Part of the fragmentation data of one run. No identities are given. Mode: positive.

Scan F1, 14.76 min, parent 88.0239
- Dominant (60-100%): 86.0059
- Major (25-60%): 74.9371 / 78.9927

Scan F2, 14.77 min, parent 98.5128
- Dominant (60-100%): 87.0048 / 96.0096
- Minor (5-25%): 86.0073 / 88.0482 / 90.9511 / 95.0113 / 97.0123
- Trace (0-5%): 76.9996 / 77.9998 / 95.8828 / 96.1220

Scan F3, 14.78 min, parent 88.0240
- Dominant (60-100%): 78.0002 / 85.0119 / 86.0061

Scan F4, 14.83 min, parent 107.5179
- Dominant (60-100%): 96.0103
- Major (25-60%): 86.0070 / 87.0051 / 90.9493 / 95.0137 / 95.9647 / 96.1073 / 105.0096
- Minor (5-25%): 96.9816

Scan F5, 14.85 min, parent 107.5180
- Dominant (60-100%): 86.0068 / 95.0115
- Major (25-60%): 77.0023 / 99.0162
- Minor (5-25%): 87.0042 / 93.0186 / 96.0110 / 100.9939 / 105.0179

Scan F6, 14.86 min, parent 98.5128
- Dominant (60-100%): 87.0050 / 96.0102
- Minor (5-25%): 77.9988 / 86.0069 / 90.0086 / 95.0136 / 97.0105
- Trace (0-5%): 77.0028 / 86.9250 / 88.0053 / 89.9523 / 90.9478

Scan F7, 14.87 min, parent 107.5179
- Dominant (60-100%): 86.0071 / 95.0119 / 96.0078
- Major (25-60%): 77.0011 / 84.9642 / 87.0051 / 88.9532 / 90.9466 / 97.0121 / 100.9909 / 104.0184

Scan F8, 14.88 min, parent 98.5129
- Dominant (60-100%): 87.0051 / 96.0098
- Minor (5-25%): 78.0008 / 90.9493
- Trace (0-5%): 82.9973 / 85.9176 / 86.0080 / 86.9792 / 88.0072 / 95.0138 / 97.0127

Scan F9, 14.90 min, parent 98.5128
- Dominant (60-100%): 87.0053 / 96.0102
- Minor (5-25%): 86.0081 / 90.9494 / 95.0133
- Trace (0-5%): 80.1128 / 82.9970 / 88.0069 / 89.0095 / 89.9631 / 92.9262 / 97.0099

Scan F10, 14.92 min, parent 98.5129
- Dominant (60-100%): 87.0049 / 96.0100
- Minor (5-25%): 78.0007 / 90.9475
- Trace (0-5%): 79.0049 / 86.0068 / 87.0353 / 88.0090 / 92.9470 / 95.0117 / 95.9562 / 97.0123

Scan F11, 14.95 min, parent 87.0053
- Dominant (60-100%): 87.0052
- Trace (0-5%): 81.9415 / 84.9529

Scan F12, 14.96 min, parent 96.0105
- Dominant (60-100%): 87.0054 / 96.0100
- Minor (5-25%): 78.0014 / 86.0092
- Trace (0-5%): 75.9441 / 81.9367 / 85.0090 / 90.9521

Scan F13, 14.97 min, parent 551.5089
- Dominant (60-100%): 526.9915 / 538.5015
- Major (25-60%): 539.0049
- Minor (5-25%): 115.9584 / 282.8830 / 428.9565 / 487.1956 / 525.9905 / 526.4489 / 526.5065 / 527.4982 / 531.8316 / 539.5212 / 540.4980

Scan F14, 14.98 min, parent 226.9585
- Dominant (60-100%): 163.9410 / 181.9521 / 204.9687
- Major (25-60%): 186.9574
- Minor (5-25%): 90.9488 / 114.9732 / 128.9504 / 136.9547 / 139.9919 / 142.9659 / 145.9299 / 159.9659 / 161.9451 / 179.9554

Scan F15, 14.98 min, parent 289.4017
- Dominant (60-100%): 226.8945
- Major (25-60%): 282.8853
- Minor (5-25%): 172.8720 / 175.8698 / 180.8910 / 190.8756 / 208.8840 / 219.8612 / 224.9322 / 246.8607 / 248.9005 / 259.9036 / 265.9053 / 282.8594

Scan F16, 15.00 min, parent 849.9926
- Dominant (60-100%): 808.0009
- Minor (5-25%): 761.4371 / 807.8726 / 809.0097
- Trace (0-5%): 262.8817 / 287.8827 / 426.7914 / 675.9870 / 719.0105 / 773.0703 / 773.1732 / 808.1794 / 808.7667 / 817.8807

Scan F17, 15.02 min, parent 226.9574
- Dominant (60-100%): 163.9412 / 181.9506
- Major (25-60%): 186.9585 / 204.9683
- Minor (5-25%): 90.9481 / 105.9390 / 114.9709 / 118.9450 / 128.9486 / 145.9321 / 159.9732 / 179.9843 / 202.9736 / 205.9608

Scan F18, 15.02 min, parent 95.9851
- Dominant (60-100%): 87.0050
- Minor (5-25%): 86.0070
- Trace (0-5%): 77.0021 / 77.9995 / 82.0508 / 85.0082 / 90.9436

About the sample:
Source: Mus musculus
MS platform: maXis
Treatment: saline, Streptococcus
Material: serum
Dataset: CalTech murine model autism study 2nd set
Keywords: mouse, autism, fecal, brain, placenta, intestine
